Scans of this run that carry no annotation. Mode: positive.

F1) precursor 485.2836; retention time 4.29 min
      mass  Intensity
   87.0461        181
  103.0731        286
  104.0774        161
  137.0623        195
  147.0972        210
  191.1458        213
  288.1162        166
  315.1767        169
  483.2747        324
  485.2813       1000

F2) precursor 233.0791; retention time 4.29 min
      mass  Intensity
   97.1014        259
  150.9900        181
  151.1550         34
  164.0898        188
  188.9813        121
  191.1111        144
  212.0648        211
  216.9353        172
  226.9565        112
  233.0790       1000

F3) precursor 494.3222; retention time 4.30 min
      mass  Intensity
  103.0751       1000
  104.0782        181
  117.0918        346
  133.0902        179
  147.1012        591
  161.1127        175
  191.1277        249
  297.1902        198
  492.2835        235
  492.7888        446

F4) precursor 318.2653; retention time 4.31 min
      mass  Intensity
  183.0975         30
  199.1682        829
  200.1716        142
  202.9447         38
  235.0873         35
  278.8926         36
  298.8900         31
  306.1845         33
  316.1790         32
  318.2652       1000

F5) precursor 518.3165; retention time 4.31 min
      mass  Intensity
   89.0618        228
  103.0754       1000
  117.0935        376
  133.0854        258
  147.1019        365
  161.1166        229
  177.1133        346
  191.1272        233
  498.9951        228
  507.4987        268

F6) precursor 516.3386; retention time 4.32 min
      mass  Intensity
  103.0749       1000
  117.0906        344
  133.0858        273
  147.1010        349
  165.1210         96
  177.1128        172
  297.1923        109
  499.0070        102
  507.4934        216
  514.2940        197

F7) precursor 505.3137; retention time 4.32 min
      mass  Intensity
  103.0767        909
  117.0930       1000
  133.0972        375
  147.1062        747
  151.0834        296
  217.1226        382
  221.1362        314
  485.9640        309
  498.5002        468
  503.3141        656

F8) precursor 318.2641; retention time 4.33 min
      mass  Intensity
  144.8853         59
  157.0974         73
  199.1681        502
  200.1676        141
  260.9155         60
  283.1828        138
  299.8872         64
  301.1471         63
  313.1295         69
  318.2653       1000

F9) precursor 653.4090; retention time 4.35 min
      mass  Intensity
  183.0985         39
  191.0704         57
  232.1277         73
  290.9070         38
  331.1073         38
  337.1174         40
  398.1997         48
  647.8735         43
  651.3582         47
  653.4073       1000

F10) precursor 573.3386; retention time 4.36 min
      mass  Intensity
  103.0753        430
  133.0832         95
  147.1028        309
  177.1116         86
  191.1323        113
  570.3300        122
  570.8506        136
  571.3232        103
  571.3601        185
  573.3375       1000

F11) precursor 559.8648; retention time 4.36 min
      mass  Intensity
  103.0752       1000
  117.0909        275
  133.0851        431
  134.0900        102
  147.1015        190
  177.1158        133
  221.1348        122
  235.1519        125
  354.1792        123
  558.3286        531

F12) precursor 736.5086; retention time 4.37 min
      mass  Intensity
   89.0589         42
  103.0744         49
  147.1008         82
  328.6875         44
  380.7116         46
  423.1664         49
  560.9853         46
  645.1712         45
  673.3040         46
  736.5067       1000

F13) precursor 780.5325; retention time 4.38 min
      mass  Intensity
  103.0779         86
  117.0923        249
  147.1071        161
  193.0858         53
  309.1791         54
  377.2280         60
  404.7446         56
  545.9313         54
  778.2709        110
  780.5337       1000

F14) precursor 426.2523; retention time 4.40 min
      mass  Intensity
   89.0599         90
  103.0756        390
  133.0858        139
  147.1025        102
  177.1135        100
  187.1109         93
  224.1338        100
  423.7450        111
  424.2747         79
  426.2494       1000

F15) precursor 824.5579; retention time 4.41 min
      mass  Intensity
  103.0754        115
  117.0970         49
  133.0842         70
  147.1036         53
  221.0821         53
  606.6927         70
  778.8942         64
  799.3683         50
  821.6367         52
  824.5551       1000

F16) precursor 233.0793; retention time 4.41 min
      mass  Intensity
  174.1430         91
  175.0618        104
  177.0287         29
  189.0887        114
  194.9097        123
  211.1050        104
  211.2404         32
  233.0771       1000

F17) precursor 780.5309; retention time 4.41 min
      mass  Intensity
  102.0567        853
  103.0763       1000
  161.1158        747
  173.1270        713
  177.1113        747
  448.2566        893
  523.1884        707
  670.2430        853
  777.6230        820
  778.8336        707

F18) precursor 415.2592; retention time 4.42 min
      mass  Intensity
  103.0755       1000
  132.1104        450
  133.0906        715
  149.0952        377
  161.1157        629
  172.0766        381
  177.1142        513
  191.1247        530
  402.9881        358
  415.2572        473

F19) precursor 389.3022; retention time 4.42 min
      mass  Intensity
  118.0824         37
  146.0818        108
  147.0850         27
  270.2423        486
  271.2472         54
  334.8600         27
  353.2197         22
  370.8803         23
  387.1945         25
  389.3015       1000

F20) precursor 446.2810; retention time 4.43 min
      mass  Intensity
  103.0756       1000
  117.0904        246
  133.0853        449
  147.1018        219
  177.1161        113
  180.1044        173
  191.1349         96
  205.1447        154
  235.1532        104
  253.1627        114

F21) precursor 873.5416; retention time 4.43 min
      mass  Intensity
   81.0359         18
  103.0759         22
  370.0615         14
  496.2563         17
  641.2340         14
  809.5638         14
  855.5273         22
  869.5756         36
  870.5831         19
  873.5400       1000

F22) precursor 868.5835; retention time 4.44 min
      mass  Intensity
  117.0940         78
  147.0999        195
  177.1175         84
  395.2904         73
  587.3510         72
  656.7032         76
  673.2969         81
  775.7856         78
  866.0750         91
  868.5855       1000

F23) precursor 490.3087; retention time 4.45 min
      mass  Intensity
  103.0753       1000
  117.0897        291
  133.0878        211
  147.1027        423
  161.1149         87
  173.1001         92
  177.1136        132
  191.1251        126
  202.1207         92
  490.3076        187

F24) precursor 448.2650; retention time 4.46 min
      mass  Intensity
  103.0760        239
  111.9606        239
  117.0889        581
  133.0874        387
  140.0934        216
  148.0445        287
  181.1159        280
  197.1131        221
  445.7584        338
  448.2606       1000

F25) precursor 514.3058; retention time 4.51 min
      mass  Intensity
   89.0638         89
  103.0766        143
  117.0907        227
  133.0858         72
  147.0992        193
  161.1125         62
  177.1078         86
  511.2968        146
  511.8140         76
  514.3035       1000

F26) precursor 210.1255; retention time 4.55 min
      mass  Intensity
   99.0444        358
  110.1066        126
  121.0635        460
  133.0599        284
  133.0999        323
  149.0732        368
  155.1075        197
  161.0610        351
  201.1170        639
  210.1290       1000

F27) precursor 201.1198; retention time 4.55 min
      mass  Intensity
  128.0731        375
  146.1014        229
  156.1047        330
  159.0719        351
  164.9696        333
  192.1153       1000
  196.9850        354
  201.1191        830

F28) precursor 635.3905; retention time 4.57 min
      mass  Intensity
  103.0750       1000
  117.0932        181
  133.0869        450
  147.1019        557
  161.1189        270
  177.1095        432
  191.1312        393
  221.1368        232
  623.3551        188
  633.3502        300

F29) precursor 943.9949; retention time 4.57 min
      mass  Intensity
  117.0897         60
  141.0903         71
  559.3638         91
  707.7073         65
  772.9504         72
  794.4191         92
  819.0136         65
  849.8461        115
  925.8409         91
  943.9963       1000

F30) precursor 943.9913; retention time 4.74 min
      mass  Intensity
  352.2533        328
  374.2329        290
  502.1790        104
  543.9755         98
  547.3454        102
  735.4606        105
  738.6219        138
  763.2169         99
  789.2401        108
  943.9984       1000

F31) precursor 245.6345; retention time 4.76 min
      mass  Intensity
  170.9579        385
  176.9560        463
  203.9982        958
  205.1096        463
  206.1129        404
  222.0096        399
  223.1218       1000
  234.1255        876
  243.1325        592
  244.1344        454

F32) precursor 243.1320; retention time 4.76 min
      mass  Intensity
  127.0705        443
  204.0033        333
  205.0979        365
  212.9783        361
  220.9319        356
  232.1238       1000
  234.1335        771
  238.9866        292
  240.0518        320
  243.1303        986

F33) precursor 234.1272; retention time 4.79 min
      mass  Intensity
   95.0849        857
  147.1140        557
  173.0356        790
  174.0516        730
  191.0759        835
  217.0633        617
  218.0930       1000
  221.0658        602
  231.7776        617
  232.1197        782

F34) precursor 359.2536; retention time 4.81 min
      mass  Intensity
  115.0868         79
  116.0938         32
  226.2164       1000
  227.2170        123
  287.2743         36
  288.2732         77
  297.2569         55
  298.2449         34
  331.2125         62
  357.2090         44

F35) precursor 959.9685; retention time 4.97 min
      mass  Intensity
  184.1181        160
  230.2491        166
  301.0972        166
  350.1285        182
  371.1697        213
  430.9883        173
  512.4709        160
  553.7905        169
  691.7644        163
  959.9684       1000

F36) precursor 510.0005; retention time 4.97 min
      mass  Intensity
   89.0614        292
  103.0766        195
  124.0767        193
  131.0725        187
  133.0841        185
  136.0782        163
  218.0968        167
  417.0468        182
  498.4972        257
  507.4969       1000

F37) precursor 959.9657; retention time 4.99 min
      mass  Intensity
  157.1025        141
  223.1255        204
  308.1905        171
  502.2445        179
  532.3274        168
  545.7346        130
  726.1832        143
  764.2801        135
  957.5056        141
  959.9659       1000

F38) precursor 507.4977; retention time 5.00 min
      mass  Intensity
   89.0595        488
  103.0747       1000
  133.0837        641
  147.0998        626
  177.1109        717
  202.1230        477
  268.1693        469
  504.9614        561
  505.3452        523
  507.4920        782

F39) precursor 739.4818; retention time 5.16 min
      mass  Intensity
  103.0745         14
  171.0677         22
  177.1215         14
  291.1176         14
  550.3148         13
  615.7521         16
  628.3383         15
  632.5248         19
  735.5210         14
  739.4788       1000

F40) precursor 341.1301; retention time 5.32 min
      mass  Intensity
  120.9503         89
  154.9306        106
  172.9439        246
  190.9521        616
  192.8791        116
  208.9679        338
  254.1092         93
  279.1754        119
  318.2670        114
  341.1299       1000

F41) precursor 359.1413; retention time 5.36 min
      mass  Intensity
  136.9208        133
  154.9306         78
  172.9435        133
  190.9511        177
  208.9624         66
  305.1056         73
  323.1229         90
  341.1311       1000
  342.1317         78
  359.1412        817

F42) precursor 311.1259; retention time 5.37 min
      mass  Intensity
   95.0872         55
  111.0787         73
  134.0669         74
  142.9389        164
  159.1052         93
  161.0045         69
  175.1503         59
  195.1354        134
  293.2072         64
  311.1259       1000

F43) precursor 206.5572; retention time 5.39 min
      mass  Intensity
  105.0342       1000
  105.0990         31
  106.0379         99
  160.9927        109
  179.0022        170
  195.0484        162
  195.0954         29
  197.0123        194
  198.0129         33
  204.0588         43

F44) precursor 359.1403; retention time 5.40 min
      mass  Intensity
  127.0896        161
  190.9547        684
  208.9611        210
  304.0280        156
  321.2344        141
  323.1159        169
  341.1253        686
  343.1213        174
  344.3073        130
  359.1405       1000

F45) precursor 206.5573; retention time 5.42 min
      mass  Intensity
   95.0849         72
  105.0330       1000
  106.0358         65
  113.9857         71
  160.9928         77
  178.1010         71
  180.0089         76
  195.0489        211
  197.0105        146
  204.0554        191

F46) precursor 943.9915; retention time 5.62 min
      mass  Intensity
   89.0521         28
  180.0869         34
  389.2114         34
  420.7751         35
  503.5022         29
  677.7851         41
  814.6647         32
  939.6608         50
  940.9650         29
  943.9919       1000

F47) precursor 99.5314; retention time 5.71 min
      mass  Intensity
   79.0176        237
   88.0229       1000
   91.0203        145
   97.0262        581

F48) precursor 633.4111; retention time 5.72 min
      mass  Intensity
  103.0760        625
  117.0905       1000
  131.1070        565
  133.0867        553
  147.1019        708
  161.1178        802
  177.1138        407
  191.1268        501
  199.0928        332
  631.3624        462

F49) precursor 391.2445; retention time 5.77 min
      mass  Intensity
  269.2429        184
  270.2498         99
  287.1883        149
  308.8558         91
  367.1394        233
  371.1429         89
  385.1570        366
  389.2182        131
  389.3441         85
  391.2444       1000

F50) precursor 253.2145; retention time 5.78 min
      mass  Intensity
  123.0793        196
  133.1029        160
  137.1378        196
  153.1283        204
  169.1275        229
  175.1203        172
  217.1942        144
  231.0883        142
  235.2063        150
  253.2149       1000

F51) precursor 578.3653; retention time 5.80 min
      mass  Intensity
  103.0720         92
  117.0926        111
  131.1034         66
  133.0874         70
  177.1092         57
  191.1303         85
  575.3533         84
  575.8793        217
  576.3765        131
  578.3661       1000

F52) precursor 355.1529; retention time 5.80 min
      mass  Intensity
  106.0502         74
  142.9352         98
  165.1668         68
  175.1085        119
  241.2045         68
  245.0485         83
  245.2235         91
  293.2012         69
  353.1953         68
  355.1531       1000

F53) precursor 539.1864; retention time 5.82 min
      mass  Intensity
  133.0853        636
  139.0547        223
  178.1361        203
  194.1273        296
  333.7144        209
  376.1713        227
  436.7757        203
  473.7952        233
  507.5007        209
  539.1931       1000

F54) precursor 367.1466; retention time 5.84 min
      mass  Intensity
  202.9529        318
  259.1604        312
  262.1790        331
  287.1869        428
  302.0171        404
  305.1973        446
  325.1241        339
  351.2506        386
  365.1395        451
  367.1417       1000

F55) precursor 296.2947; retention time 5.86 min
      mass  Intensity
  203.8973        152
  230.1258         70
  245.1389        114
  261.9084         22
  296.2938       1000

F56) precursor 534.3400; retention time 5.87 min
      mass  Intensity
  103.0776        117
  117.0905        137
  131.1055         79
  277.1951         72
  306.1616         79
  335.0275         70
  531.3579        161
  532.2869         71
  532.3712        112
  534.3394       1000

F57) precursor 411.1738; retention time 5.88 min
      mass  Intensity
  241.1420         84
  243.1626        105
  259.1612        139
  261.1727        128
  287.1873        214
  305.2036         86
  313.2056        114
  331.2146        561
  393.1570        198
  411.1754       1000

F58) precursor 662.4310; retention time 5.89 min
      mass  Intensity
   89.0577        319
  103.0769       1000
  117.0901        807
  118.0951        250
  131.1053        355
  147.1036        826
  161.1154        655
  191.1256        494
  205.1410        245
  660.4144        448

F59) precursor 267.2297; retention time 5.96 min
      mass  Intensity
   98.9817        159
  171.0420        117
  213.1839        187
  246.9105        200
  248.8790        130
  267.2264       1000

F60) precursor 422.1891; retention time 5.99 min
      mass  Intensity
  131.0876        193
  243.1637        266
  301.2033        294
  317.1789        542
  319.2139        260
  322.3091        604
  381.1668        906
  382.1613        311
  399.1736       1000
  400.1738        252

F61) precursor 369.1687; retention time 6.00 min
      mass  Intensity
   95.0849        108
  142.9375        337
  195.0131         58
  323.1071         68
  328.1602         58
  341.8780         52
  348.0746         75
  353.1971         79
  367.2068         61
  369.1674       1000

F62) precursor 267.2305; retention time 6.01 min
      mass  Intensity
   95.0857        143
  123.1100        152
  171.1976        229
  194.1328        187
  198.0770        180
  205.1996        167
  210.8428        218
  244.1272        145
  251.2374        125
  267.2284       1000

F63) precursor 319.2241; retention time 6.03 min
      mass  Intensity
   89.0984        183
  133.0891        210
  141.0201        144
  151.0477        244
  151.0900        242
  188.9040        164
  232.9333        164
  275.2594        149
  278.1395        189
  319.2227       1000

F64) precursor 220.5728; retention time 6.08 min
      mass  Intensity
  105.0365        607
  106.0333        139
  160.9990        291
  179.0015        297
  180.9921        142
  185.0372        139
  209.0607        366
  210.0650        136
  212.9849        119
  215.0221       1000

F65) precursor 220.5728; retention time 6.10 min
      mass  Intensity
  105.0342       1000
  154.9616        245
  160.9888        213
  163.0762        164
  164.0900        278
  179.0022        192
  197.0095        717
  198.0231        196
  215.0308        395
  218.0699        252

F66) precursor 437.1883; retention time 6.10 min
      mass  Intensity
  244.1612         80
  261.1752        121
  305.1949         73
  331.2233        108
  332.2141         92
  341.2667        236
  375.2413        245
  376.2409         68
  405.3433         71
  437.1850       1000

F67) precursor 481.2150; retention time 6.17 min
      mass  Intensity
  243.1643        136
  261.1750        100
  287.1873         87
  313.2139         89
  349.2330        103
  375.2429        206
  401.2529        144
  419.2732        193
  479.2429         94
  481.2154       1000

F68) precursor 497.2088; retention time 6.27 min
      mass  Intensity
  131.1131        362
  193.9551        332
  254.9485        417
  257.1146        507
  295.1511        353
  313.1053        344
  323.0833        324
  495.0360        399
  495.3002        440
  497.2058       1000

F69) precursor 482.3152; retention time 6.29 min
      mass  Intensity
   91.0509        143
  203.0950        130
  243.1808        139
  283.2630        654
  284.2722        204
  338.1648        116
  424.7997        123
  465.3459        174
  466.3307        207
  482.3092       1000

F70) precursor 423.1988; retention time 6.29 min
      mass  Intensity
  198.9936        188
  216.1028        159
  259.1484        139
  263.2371        134
  277.1663        143
  299.2017        148
  301.2082        173
  345.2325        236
  407.1797        339
  423.2016       1000

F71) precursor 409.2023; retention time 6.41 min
      mass  Intensity
  133.0876       1000
  156.1019        922
  177.1097        748
  306.1047        704
  306.2417        748
  358.2430        687
  363.2311        834
  385.1482        687
  392.1631        678
  393.2591        757

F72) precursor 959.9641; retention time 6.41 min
      mass  Intensity
  161.0928        184
  283.1855        177
  454.1992        190
  615.7186        240
  618.9319        285
  799.3980        224
  955.5890        190
  956.6165        350
  957.6121        266
  959.9622       1000

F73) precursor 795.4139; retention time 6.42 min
      mass  Intensity
  266.1178         19
  675.4648        135
  676.5044         21
  677.4680         21
  693.4579         35
  694.4763         26
  695.4789         37
  715.5315         62
  716.5219         23
  795.4139       1000

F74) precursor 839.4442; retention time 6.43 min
      mass  Intensity
  457.2208         68
  458.2342         66
  719.5018        183
  720.4919         46
  738.5052         60
  739.5139         81
  759.5250         54
  836.4893         88
  837.5081         47
  839.4387       1000

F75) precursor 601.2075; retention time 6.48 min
      mass  Intensity
  211.0997         50
  233.0735         64
  301.2693         51
  381.0951        112
  415.2556         54
  567.8588         61
  583.3193         70
  599.3282         58
  599.3887         49
  601.2046       1000

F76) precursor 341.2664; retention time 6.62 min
      mass  Intensity
   85.1005        246
  133.0681        159
  193.0527        146
  240.2297        134
  247.2394        135
  263.0818        180
  297.1686        162
  317.2558        158
  319.7540        131
  341.2710       1000

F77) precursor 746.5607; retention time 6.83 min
      mass  Intensity
  177.1074        178
  228.9673        169
  233.0744        163
  281.2484        233
  435.2210        164
  567.3056        171
  743.4553        161
  744.4518        859
  744.9615        367
  746.5648       1000

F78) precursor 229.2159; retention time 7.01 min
      mass  Intensity
   83.0922        428
   85.1000        546
   98.0677        461
  101.0584        382
  103.0755        980
  111.0855        395
  131.1044       1000
  132.9519        724
  192.1808        592
  205.1830        461

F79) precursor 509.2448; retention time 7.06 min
      mass  Intensity
  253.1854         82
  271.1940         89
  289.2061        136
  359.2411         66
  403.2696         83
  429.2861        124
  430.2921         43
  447.2964        195
  498.5064         43
  509.2466       1000

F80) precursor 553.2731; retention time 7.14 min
      mass  Intensity
  271.1986         59
  289.2032         37
  299.1991         47
  315.2160         67
  341.2390         42
  359.2445         77
  448.3007         45
  473.3148        178
  474.3191         52
  553.2729       1000

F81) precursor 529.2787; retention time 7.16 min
      mass  Intensity
  117.0924         36
  133.0858         49
  311.1921         38
  363.2090         40
  377.2247         36
  435.3694         78
  452.4026         84
  453.2922         36
  527.3401         61
  529.2791       1000

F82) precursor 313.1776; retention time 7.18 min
      mass  Intensity
  155.1273         53
  201.0451         56
  211.0224         45
  253.2540         46
  259.1235         80
  271.0497         49
  293.1852         47
  294.1799         62
  311.1901        270
  313.1779       1000

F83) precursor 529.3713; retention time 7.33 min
      mass  Intensity
   95.0552         18
  177.1142         20
  219.9793         16
  227.2381         29
  348.7163         16
  397.2729         25
  415.8493         19
  449.3846         16
  525.9686         16
  529.3720       1000

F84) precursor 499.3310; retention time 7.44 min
      mass  Intensity
  149.1308        159
  169.1915        400
  210.0600        197
  285.0956        159
  372.2036        192
  419.3778        446
  420.3832        345
  496.4326        311
  497.2794        700
  497.3537       1000

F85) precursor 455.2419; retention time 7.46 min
      mass  Intensity
  142.9378        477
  203.1673         43
  292.1400         45
  326.2845         39
  337.2157         38
  343.3341         54
  347.1784         41
  453.2735         68
  453.3233        130
  455.2383       1000

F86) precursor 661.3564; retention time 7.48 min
      mass  Intensity
  173.0906         14
  239.0897         23
  325.2761         25
  541.4019        139
  542.4102         28
  582.3994         21
  659.2704         26
  659.3271         19
  659.4443         28
  661.3562       1000

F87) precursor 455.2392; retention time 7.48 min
      mass  Intensity
  142.9425        234
  281.2371         65
  339.1698         71
  360.8515         65
  413.2665         59
  421.3287         85
  438.3586         58
  453.3326         98
  453.4128         58
  455.2422       1000

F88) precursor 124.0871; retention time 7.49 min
      mass  Intensity
   91.5016         29
  124.0877       1000

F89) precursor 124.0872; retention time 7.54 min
      mass  Intensity
  123.0539        136
  123.0920        157
  123.1155        124
  124.0873       1000
  124.1286         32

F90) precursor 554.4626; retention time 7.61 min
      mass  Intensity
  113.0937        393
  285.2735        343
  309.2427        343
  331.2238       1000
  449.2378        443
  471.3603        927
  472.3651        570
  473.3698        497
  537.4291        920
  554.4563        617

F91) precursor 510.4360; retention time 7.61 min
      mass  Intensity
  175.1111        285
  191.1220        355
  209.2229        290
  227.2388        991
  285.2816        645
  429.2552        241
  493.4074       1000
  494.4026        529
  495.4093        246
  510.4339        812

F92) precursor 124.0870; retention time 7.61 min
      mass  Intensity
   83.0611        121
  124.0880       1000

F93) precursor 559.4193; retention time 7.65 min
      mass  Intensity
   81.0309         27
   89.0624         21
  229.0326         19
  268.9750         28
  358.0626         24
  372.1134         23
  389.9446         22
  478.7651         17
  499.2650         29
  559.4177       1000

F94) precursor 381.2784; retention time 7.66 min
      mass  Intensity
  185.1304         78
  239.1360         26
  248.0997         38
  271.2064         44
  273.9664         10
  307.1974         77
  363.3185         42
  377.9773         11
  381.2758       1000

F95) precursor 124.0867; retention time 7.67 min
      mass  Intensity
  123.0896        114
  124.0286         70
  124.0878       1000

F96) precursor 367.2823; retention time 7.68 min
      mass  Intensity
   85.1044       1000
   95.0459        700
   95.0866        708
  305.2443        492
  313.2231        633
  365.2820        767

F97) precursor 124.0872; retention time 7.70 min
      mass  Intensity
  123.0955        104
  124.0862       1000

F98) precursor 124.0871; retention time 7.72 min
      mass  Intensity
   97.0571         85
  124.0875       1000

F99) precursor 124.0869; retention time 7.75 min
      mass  Intensity
  123.0900        148
  124.0398        205
  124.0864       1000

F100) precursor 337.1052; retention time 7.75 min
      mass  Intensity
  162.9058        647
  319.2219        616
  320.2843       1000
  320.8444        495
  321.2037        929
  334.9813        576
  335.2637        778
  335.3664        253

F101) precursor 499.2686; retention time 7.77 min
      mass  Intensity
   95.0855         59
  133.0858         60
  227.1261        179
  245.1381        232
  313.2728        367
  402.1467         57
  483.3707        149
  496.3318        157
  497.3612        193
  499.2655       1000

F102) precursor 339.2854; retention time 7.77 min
      mass  Intensity
  106.0315         58
  336.0599         50
  337.1065        165
  337.1992         22
  339.2851       1000

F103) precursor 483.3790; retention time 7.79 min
      mass  Intensity
   97.1258         68
  163.1140         94
  184.8911         64
  246.0494         57
  300.8888         58
  371.1159         70
  420.2289         58
  436.3660         81
  481.3557       1000
  483.3782        935

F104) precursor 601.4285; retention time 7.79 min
      mass  Intensity
  180.9171         21
  201.0409         23
  331.1644         20
  355.2744         22
  417.7505         37
  481.3887         58
  525.7225         22
  597.6179         24
  599.4227         21
  601.4304       1000

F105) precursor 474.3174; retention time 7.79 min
      mass  Intensity
  153.0539        167
  185.1162        165
  188.1028        230
  201.1680        156
  251.1294        193
  313.2682        433
  321.1744        156
  397.3286       1000
  457.3615        182
  464.2670        180

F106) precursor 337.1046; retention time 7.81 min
      mass  Intensity
  211.9680        146
  238.0362        153
  239.0547        149
  295.2578        138
  306.0908        222
  337.1022       1000

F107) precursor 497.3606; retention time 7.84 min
      mass  Intensity
   97.1024        149
   99.0447        107
  342.7933        111
  381.2770        747
  382.2802        266
  393.4265        121
  423.2835        126
  465.3416        210
  495.3642       1000
  497.3643        394

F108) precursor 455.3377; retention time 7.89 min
      mass  Intensity
  135.1136        184
  137.1343        181
  150.1376        135
  171.1158        155
  214.1274        169
  215.1353        140
  233.1570        162
  261.1580        174
  453.3490        176
  455.3442       1000

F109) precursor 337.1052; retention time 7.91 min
      mass  Intensity
  189.0885         48
  199.8740        106
  207.1696         81
  260.2103         79
  261.1798         52
  319.2687         53
  332.8500        106
  335.2278        104
  337.1055       1000

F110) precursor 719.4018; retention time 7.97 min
      mass  Intensity
  117.0937         37
  125.0954         33
  157.1203         38
  580.0933         41
  599.4384         74
  600.4581         40
  673.7292         33
  717.1763         39
  717.5238         54
  719.4003       1000

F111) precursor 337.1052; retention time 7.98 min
      mass  Intensity
   95.0893         95
  214.1084        166
  272.1418         52
  296.1483        106
  307.1075        145
  316.1393        145
  335.1592        106
  337.1041       1000

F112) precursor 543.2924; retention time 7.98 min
      mass  Intensity
  127.1473         56
  207.0701         67
  464.4022         57
  496.3609         94
  503.7717         59
  506.6814         64
  529.2156         63
  541.3412         55
  541.3793         75
  543.2947       1000

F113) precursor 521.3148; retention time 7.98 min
      mass  Intensity
  101.0937         69
  171.1398         55
  181.1235         78
  228.2398         53
  255.2666         68
  441.2464         65
  441.3553       1000
  442.3534        187
  507.4346        152
  507.4901        103

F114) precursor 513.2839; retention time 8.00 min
      mass  Intensity
  142.9389        116
  175.1420        162
  201.1649        141
  203.1807        240
  261.1859        115
  391.3443        117
  393.3275        269
  451.3574        225
  452.3583        158
  513.2828       1000

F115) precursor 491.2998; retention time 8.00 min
      mass  Intensity
   81.0655         58
  215.1336         63
  393.3300        107
  395.3408         36
  396.3365         38
  411.3445       1000
  412.3480        223
  413.3477         43
  414.3471         35
  457.3671         31

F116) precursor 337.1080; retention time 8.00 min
      mass  Intensity
  139.0415        261
  187.1477        176
  235.2000        161
  277.1065        176
  293.0118        199
  320.2250        125
  321.1334        163
  332.9441        158
  337.1060       1000

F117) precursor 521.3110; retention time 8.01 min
      mass  Intensity
   95.0491        137
  129.0486        148
  267.1184        104
  281.2338        132
  322.8717        139
  441.3526       1000
  442.3579        387
  474.3167        149
  499.0209        139
  519.3727        106

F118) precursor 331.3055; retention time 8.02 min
      mass  Intensity
  101.0582        233
  111.0622        274
  131.0863        262
  145.1010        277
  149.0594        435
  293.8764        340
  313.3045        156
  329.1877        323
  329.2358        366
  331.3040       1000

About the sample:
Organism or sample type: Homo sapiens
Mass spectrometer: maXis
Clinical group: healthy
Extract: ethanol-water 1:1
Method: C18 reverse phase, ESI positive, maXis
Material: facial skin swab
Title: Shiseido skin samples
Accession: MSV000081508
